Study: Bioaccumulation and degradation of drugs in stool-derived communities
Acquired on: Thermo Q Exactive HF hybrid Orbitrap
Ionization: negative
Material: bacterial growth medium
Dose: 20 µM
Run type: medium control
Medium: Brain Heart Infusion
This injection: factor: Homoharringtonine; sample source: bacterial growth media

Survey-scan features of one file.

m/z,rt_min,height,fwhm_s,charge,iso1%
299.919,0.34,1.0e6,1,-,-
187.941,0.34,9.3e5,1,-,-
173.926,0.34,6.8e5,2,-,-
144.923,0.34,6.1e5,5,-,-
232.931,0.34,4.3e5,2,1,23
362.876,0.34,2.8e5,2,1,24
229.937,0.34,2.5e5,1,-,-
221.903,0.34,2.4e5,2,-,-
150.941,0.34,2.0e5,1,-,-
163.897,0.34,2.0e5,1,-,-
129.936,0.34,1.9e5,3,-,-
207.931,0.34,1.6e5,1,-,-
134.894,0.34,1.5e5,2,-,-
100.933,0.34,8.4e5,2,-,-
257.035,0.34,3.5e5,2,-,-
231.033,0.34,3.4e5,2,-,-
282.959,0.34,2.5e5,3,-,-
215.033,0.34,1.7e5,4,-,-
197.963,0.34,1.6e5,2,-,-
277.021,0.34,1.6e5,1,-,-
228.070,0.34,1.5e5,12,-,-
128.959,0.34,1.4e5,7,-,-
203.002,0.35,6.5e5,2,-,-
240.911,0.35,3.1e5,3,-,-
135.970,0.35,3.0e5,3,-,-
140.985,0.35,1.6e5,3,-,-
326.904,0.35,1.4e5,4,-,-
258.916,0.36,4.1e5,8,-,-
188.986,0.36,2.2e5,3,-,-
180.899,0.37,3.6e5,3,-,-
170.870,0.37,1.7e5,3,-,-
180.973,0.37,1.5e5,4,-,-
220.147,0.37,2.0e5,2,-,-
365.216,0.38,3.2e5,2,-,-
233.154,0.38,3.0e5,4,-,-
180.030,0.38,2.9e5,2,-,-
381.211,0.38,2.3e5,2,-,-
567.392,0.38,1.5e5,2,-,-
239.060,0.38,1.4e5,2,-,-
82.953,0.39,1.2e6,3,-,-
239.129,0.39,3.6e5,2,-,-
223.134,0.39,1.5e5,2,-,-
403.307,0.39,1.3e6,2,1,22
265.148,0.39,1.3e6,2,1,12
547.017,0.39,6.4e5,2,1,23
309.173,0.39,5.6e5,3,1,19
104.034,0.39,3.8e5,10,-,-
545.019,0.39,3.6e5,2,-,-
119.034,0.39,2.7e5,3,-,-
96.959,0.39,2.1e5,11,-,-
498.230,0.39,1.4e5,2,-,-
297.244,0.39,1.3e5,2,-,-
375.275,0.40,1.2e6,2,1,23
365.247,0.40,7.4e5,2,1,24
387.115,0.40,4.4e5,9,-,-
118.050,0.40,4.3e5,11,-,-
141.045,0.40,4.3e5,2,-,-
417.286,0.40,4.2e5,2,-,-
179.056,0.40,3.8e5,11,-,-
186.056,0.40,3.1e5,2,-,-
196.007,0.40,2.7e5,2,-,-
164.071,0.41,7.4e5,27,1,11
194.118,0.41,7.1e5,1,-,-
290.119,0.41,6.5e5,1,-,-
228.103,0.41,5.2e5,1,-,-
179.034,0.41,3.9e5,3,-,-
260.060,0.41,2.6e5,3,-,-
253.145,0.41,2.5e5,2,-,-
291.008,0.41,2.0e5,7,-,-
337.030,0.41,1.7e5,5,-,-
202.051,0.41,1.5e5,3,-,-
253.011,0.41,1.4e5,4,-,-
355.020,0.41,1.3e5,4,-,-
204.066,0.42,1.4e6,2,-,-
141.001,0.42,1.2e6,2,-,-
172.040,0.42,1.1e6,2,-,-
180.066,0.42,1.0e6,2,-,-
293.178,0.42,7.4e5,3,1,18
135.044,0.42,6.0e5,2,-,-
241.010,0.42,5.5e5,3,-,-
276.124,0.42,4.5e5,2,-,-
166.087,0.42,4.4e5,1,-,-
367.231,0.42,3.6e5,2,-,-
273.017,0.42,3.5e5,4,-,-
255.026,0.42,3.5e5,3,-,-
259.001,0.42,2.5e5,5,-,-
287.033,0.42,2.1e5,3,-,-
206.082,0.42,1.8e5,2,-,-
319.039,0.42,1.7e5,5,-,-
315.028,0.42,1.6e5,4,-,-
221.004,0.42,1.4e5,3,-,-
199.097,0.42,1.3e5,5,-,-
303.028,0.42,1.2e5,6,-,-
150.055,0.42,1.4e6,3,-,-
149.024,0.42,1.1e6,2,-,-
191.019,0.42,1.0e6,2,-,-
164.035,0.42,1.0e6,3,-,-
181.050,0.42,8.8e5,2,-,-
123.008,0.42,8.3e5,4,-,-
277.184,0.42,8.2e5,2,1,15
223.020,0.42,7.5e5,2,-,-
176.997,0.42,6.7e5,2,-,-
209.004,0.42,6.6e5,3,-,-
459.280,0.42,5.9e5,2,-,-
313.177,0.42,5.6e5,2,-,-
214.108,0.42,5.1e5,2,-,-
92.995,0.42,4.7e5,3,-,-
172.080,0.42,4.7e5,2,-,-
299.161,0.42,4.4e5,2,-,-
184.134,0.42,4.2e5,2,-,-
305.216,0.42,4.2e5,2,-,-
137.024,0.42,4.1e5,2,-,-
109.029,0.42,3.6e5,2,-,-
205.029,0.42,3.3e5,2,-,-
230.013,0.42,3.3e5,2,-,-
311.169,0.42,3.1e5,5,-,-
237.035,0.42,2.9e5,2,-,-
301.012,0.42,2.6e5,3,-,-
188.071,0.42,2.5e5,3,-,-
173.093,0.42,2.5e5,3,-,-
141.016,0.42,2.4e5,2,-,-
262.145,0.42,2.3e5,2,-,-
239.015,0.42,2.3e5,3,-,-
207.008,0.42,2.2e5,2,-,-
260.096,0.42,2.2e5,2,-,-
341.208,0.42,2.2e5,2,-,-
319.231,0.42,2.1e5,2,-,-
219.008,0.42,2.0e5,2,-,-
173.023,0.42,2.0e5,2,-,-
325.185,0.42,2.0e5,4,-,-
251.015,0.42,1.8e5,3,-,-
283.021,0.42,1.8e5,4,-,-
257.006,0.42,1.8e5,3,-,-
281.025,0.42,1.7e5,2,-,-
171.007,0.42,1.6e5,2,-,-
221.024,0.42,1.6e5,2,-,-
299.016,0.42,1.6e5,3,-,-
333.018,0.42,1.5e5,5,-,-
192.066,0.42,1.5e5,3,-,-
204.993,0.42,1.4e5,3,-,-
236.999,0.42,1.4e5,5,-,-
265.031,0.42,1.4e5,2,-,-
340.167,0.42,1.3e5,2,-,-
253.030,0.42,1.3e5,3,-,-
144.991,0.43,1.1e6,2,-,-
183.848,0.43,9.9e5,2,-,-
336.859,0.43,8.9e5,2,-,-
186.040,0.43,8.3e5,2,-,-
153.022,0.43,7.9e5,2,-,-
102.948,0.43,7.6e5,9,-,-
174.056,0.43,7.5e5,3,-,-
226.018,0.43,7.5e5,2,-,-
217.018,0.43,7.3e5,2,-,-
135.970,0.43,7.3e5,3,-,-
113.988,0.43,6.8e5,2,-,-
235.926,0.43,6.4e5,2,-,-
291.200,0.43,6.4e5,2,1,16
215.038,0.43,6.2e5,2,-,-
201.022,0.43,5.8e5,3,-,-
153.019,0.43,5.8e5,2,-,-
428.186,0.43,5.6e5,2,-,-
224.935,0.43,5.6e5,2,-,-
172.991,0.43,5.1e5,2,-,-
249.153,0.43,4.7e5,2,-,-
128.996,0.43,3.9e5,3,-,-
249.985,0.43,3.8e5,2,-,-
299.919,0.43,3.3e5,3,-,-
354.240,0.43,3.3e5,2,-,-
266.964,0.43,3.1e5,2,-,-
353.201,0.43,2.7e5,2,-,-
329.234,0.43,2.7e5,3,-,-
144.943,0.43,2.5e5,9,-,-
239.997,0.43,2.4e5,3,-,-
309.044,0.43,2.3e5,2,-,-
188.002,0.43,2.3e5,2,-,-
282.959,0.43,2.2e5,3,-,-
212.002,0.43,2.0e5,3,-,-
271.021,0.43,1.8e5,5,-,-
87.924,0.43,1.7e5,8,-,-
175.002,0.43,1.7e5,2,-,-
269.006,0.43,1.7e5,5,-,-
313.032,0.43,1.6e5,3,-,-
331.022,0.43,1.6e5,5,-,-
349.013,0.43,1.4e5,4,-,-
176.071,0.43,1.3e5,4,-,-
245.971,0.43,1.3e5,5,-,-
363.029,0.43,1.2e5,4,-,-
185.845,0.44,7.1e5,2,-,-
210.867,0.44,3.8e5,2,-,-
386.841,0.44,2.6e5,2,-,-
252.948,0.44,2.1e5,3,-,-
189.931,0.44,1.7e5,7,-,-
247.120,0.44,1.6e5,3,-,-
145.941,0.44,1.3e5,5,-,-
349.867,0.44,1.2e5,5,-,-
94.994,0.45,1.2e6,2,-,-
116.928,0.45,1.1e6,2,-,-
100.933,0.45,1.1e6,2,-,-
213.070,0.45,9.3e5,6,-,-
128.948,0.45,8.1e5,2,-,-
173.926,0.45,3.9e5,3,-,-
362.876,0.45,1.9e5,5,-,-
214.880,0.45,1.8e5,2,-,-
119.975,0.45,1.8e5,2,-,-
207.918,0.45,1.7e5,3,-,-
139.006,0.45,1.6e5,2,-,-
141.867,0.45,1.5e5,2,-,-
115.920,0.45,1.3e6,6,-,-
187.861,0.45,1.2e6,3,-,-
175.061,0.45,8.4e5,3,-,-
130.943,0.45,8.2e5,3,-,-
187.941,0.45,7.9e5,13,-,-
257.819,0.45,7.7e5,3,-,-
189.858,0.45,7.5e5,3,-,-
164.836,0.45,7.3e5,4,-,-
89.024,0.45,7.0e5,8,-,-
255.822,0.45,6.9e5,3,-,-
232.931,0.45,4.0e5,10,1,17
259.816,0.45,3.2e5,2,-,-
197.808,0.45,2.9e5,2,-,-
136.909,0.45,2.8e5,3,-,-
170.870,0.45,2.8e5,3,-,-
151.051,0.45,2.7e5,6,-,-
256.130,0.45,2.6e5,3,-,-
195.811,0.45,2.6e5,2,-,-
167.046,0.45,2.3e5,3,-,-
248.922,0.45,2.0e5,3,-,-
128.959,0.45,2.0e5,5,-,-
99.925,0.45,1.8e5,3,-,-
182.896,0.45,1.8e5,4,-,-
158.846,0.45,1.7e5,3,-,-
172.867,0.45,1.7e5,4,-,-
277.062,0.45,1.7e5,3,-,-
292.107,0.45,1.5e5,3,-,-
315.834,0.45,1.5e5,2,-,-
404.105,0.45,1.4e5,2,-,-
233.930,0.45,1.3e5,5,-,-
129.975,0.45,1.3e5,3,-,-
191.855,0.45,1.2e5,2,-,-
242.013,0.46,5.8e5,4,-,-
180.899,0.46,4.5e5,4,-,-
146.965,0.46,3.5e5,3,-,-
129.019,0.46,2.7e5,4,-,-
229.937,0.46,2.1e5,13,-,-
119.946,0.46,1.9e5,2,-,-
221.903,0.46,1.9e5,4,-,-
377.086,0.46,1.7e5,5,-,-
159.011,0.46,1.6e5,5,-,-
101.933,0.46,1.2e5,11,-,-
84.950,0.47,1.4e6,3,-,-
222.113,0.47,5.3e5,3,-,-
198.150,0.47,3.1e5,3,-,-
140.985,0.47,3.0e5,3,-,-
225.061,0.47,2.4e5,11,-,-
102.956,0.47,2.2e5,3,-,-
204.028,0.47,2.0e5,3,-,-
167.931,0.47,2.0e5,2,-,-
217.030,0.47,1.8e5,5,-,-
359.087,0.47,1.3e5,2,-,-
185.081,0.47,1.3e5,16,-,-
99.044,0.47,1.2e5,6,-,-
231.089,0.47,1.3e6,6,1,13
214.087,0.47,1.2e6,2,1,14
208.098,0.47,1.2e6,2,-,-
184.134,0.47,9.7e5,2,-,-
189.040,0.47,5.2e5,4,-,-
215.033,0.47,4.5e5,4,-,-
256.192,0.47,3.3e5,2,-,-
198.059,0.47,2.9e5,2,-,-
152.071,0.47,2.5e5,2,-,-
421.187,0.47,1.6e5,3,-,-
210.113,0.47,1.4e5,5,-,-
240.124,0.47,1.3e5,5,-,-
173.081,0.48,8.6e5,2,-,-
172.080,0.48,8.4e5,2,-,-
276.124,0.48,7.6e5,2,1,13
194.082,0.48,3.5e5,3,-,-
171.066,0.48,2.9e5,3,-,-
216.070,0.48,1.7e5,2,-,-
201.076,0.48,1.6e5,3,-,-
159.102,0.49,1.2e6,2,-,-
138.055,0.49,1.1e6,2,-,-
313.177,0.49,9.2e5,2,1,16
228.160,0.49,8.1e5,2,-,-
260.097,0.49,5.1e5,2,-,-
112.040,0.49,4.4e5,2,-,-
262.109,0.49,3.3e5,2,-,-
158.064,0.49,3.0e5,2,-,-
258.052,0.49,3.0e5,2,-,-
170.118,0.49,2.9e5,2,-,-
154.050,0.49,2.4e5,6,-,-
285.071,0.49,2.0e5,3,-,-
183.066,0.49,1.4e5,2,-,-
226.108,0.49,7.2e5,4,-,-
115.039,0.49,5.9e5,3,-,-
325.966,0.49,3.5e5,3,-,-
206.064,0.49,2.7e5,2,-,-
256.098,0.49,2.5e5,2,-,-
157.086,0.49,2.2e5,3,-,-
325.176,0.49,2.0e5,2,-,-
169.050,0.49,1.9e5,2,-,-
233.043,0.49,1.9e5,3,-,-
289.989,0.49,1.4e5,2,-,-
369.167,0.49,1.4e5,2,-,-
310.986,0.49,1.3e5,3,-,-
295.015,0.49,1.3e5,2,-,-
251.140,0.49,1.2e5,2,-,-
214.145,0.50,1.1e6,2,1,16
268.081,0.50,9.8e5,3,1,11
401.193,0.50,7.3e5,2,1,22
212.093,0.50,5.0e5,5,-,-
283.076,0.50,4.5e5,2,-,-
248.093,0.50,2.5e5,4,-,-
168.102,0.50,2.4e5,6,-,-
327.963,0.50,2.4e5,3,-,-
242.082,0.50,2.3e5,3,-,-
423.175,0.50,2.2e5,2,-,-
380.157,0.50,2.1e5,2,-,-
125.060,0.50,2.0e5,2,-,-
500.262,0.50,2.0e5,2,-,-
266.140,0.50,1.8e5,2,-,-
137.035,0.50,1.7e5,8,-,-
415.245,0.50,1.6e5,2,-,-
335.138,0.50,1.6e5,2,-,-
139.039,0.50,1.6e5,3,-,-
201.090,0.50,1.5e5,3,-,-
336.068,0.50,1.4e5,2,-,-
239.140,0.51,1.2e6,4,1,18
262.145,0.51,8.3e5,2,1,15
190.087,0.51,7.1e5,6,1,15
341.021,0.51,5.8e5,4,-,-
145.086,0.51,5.7e5,3,-,-
128.107,0.51,4.7e5,3,-,-
300.018,0.51,3.9e5,3,-,-
182.118,0.51,3.3e5,3,-,-
269.060,0.51,2.3e5,3,-,-
268.117,0.51,2.2e5,3,-,-
387.178,0.51,2.2e5,2,-,-
216.088,0.51,2.1e5,5,-,-
332.136,0.51,2.1e5,2,-,-
237.124,0.51,2.0e5,5,-,-
347.161,0.51,1.9e5,2,-,-
353.101,0.51,1.8e5,2,-,-
249.018,0.51,1.7e5,9,-,-
162.055,0.51,1.1e6,7,-,-
285.146,0.51,8.1e5,6,1,14
401.230,0.51,7.6e5,2,1,23
153.022,0.51,6.4e5,2,-,-
178.051,0.51,3.6e5,5,-,-
387.214,0.51,3.1e5,2,-,-
239.997,0.51,2.5e5,2,-,-
248.129,0.51,2.3e5,3,-,-
435.214,0.51,2.1e5,1,-,-
179.001,0.51,1.8e5,2,-,-
172.061,0.52,9.3e5,3,-,-
244.098,0.52,4.8e5,5,-,-
194.997,0.52,3.1e5,3,-,-
314.123,0.52,2.6e5,2,-,-
256.119,0.52,2.5e5,3,-,-
236.106,0.52,2.4e5,3,-,-
269.187,0.52,2.0e5,4,-,-
331.133,0.52,1.5e5,3,-,-
341.135,0.52,1.3e5,2,-,-
246.117,0.52,1.3e5,2,-,-
153.066,0.53,1.4e6,4,-,-
128.948,0.53,1.1e6,2,-,-
343.049,0.53,9.2e5,2,-,-
157.050,0.53,6.3e5,4,-,-
255.171,0.53,5.2e5,5,1,18
199.058,0.53,4.8e5,3,-,-
259.192,0.53,3.3e5,2,-,-
143.034,0.53,3.0e5,5,-,-
130.032,0.53,2.7e5,4,-,-
370.068,0.53,2.5e5,2,-,-
345.046,0.53,2.4e5,2,-,-
231.160,0.53,2.3e5,3,-,-
201.113,0.53,2.2e5,3,-,-
194.045,0.53,2.0e5,11,-,-
388.225,0.53,1.9e5,3,-,-
199.097,0.53,1.8e5,2,-,-
213.994,0.53,1.8e5,3,-,-
267.135,0.53,1.7e5,6,-,-
250.120,0.53,1.7e5,4,-,-
286.002,0.53,1.6e5,6,-,-
80.964,0.53,1.6e5,2,-,-
119.975,0.53,1.6e5,3,-,-
127.951,0.53,1.6e5,2,-,-
181.061,0.53,1.5e5,5,-,-
170.045,0.53,1.4e5,5,-,-
79.956,0.53,1.3e5,3,-,-
139.003,0.54,9.9e5,1,-,-
159.066,0.54,7.7e5,3,-,-
354.240,0.54,7.5e5,4,1,20
225.124,0.54,7.0e5,5,-,-
152.035,0.54,4.5e5,3,-,-
177.040,0.54,4.0e5,5,-,-
235.117,0.54,3.8e5,5,-,-
214.072,0.54,3.8e5,9,-,-
93.034,0.54,3.6e5,5,-,-
391.034,0.54,2.7e5,2,-,-
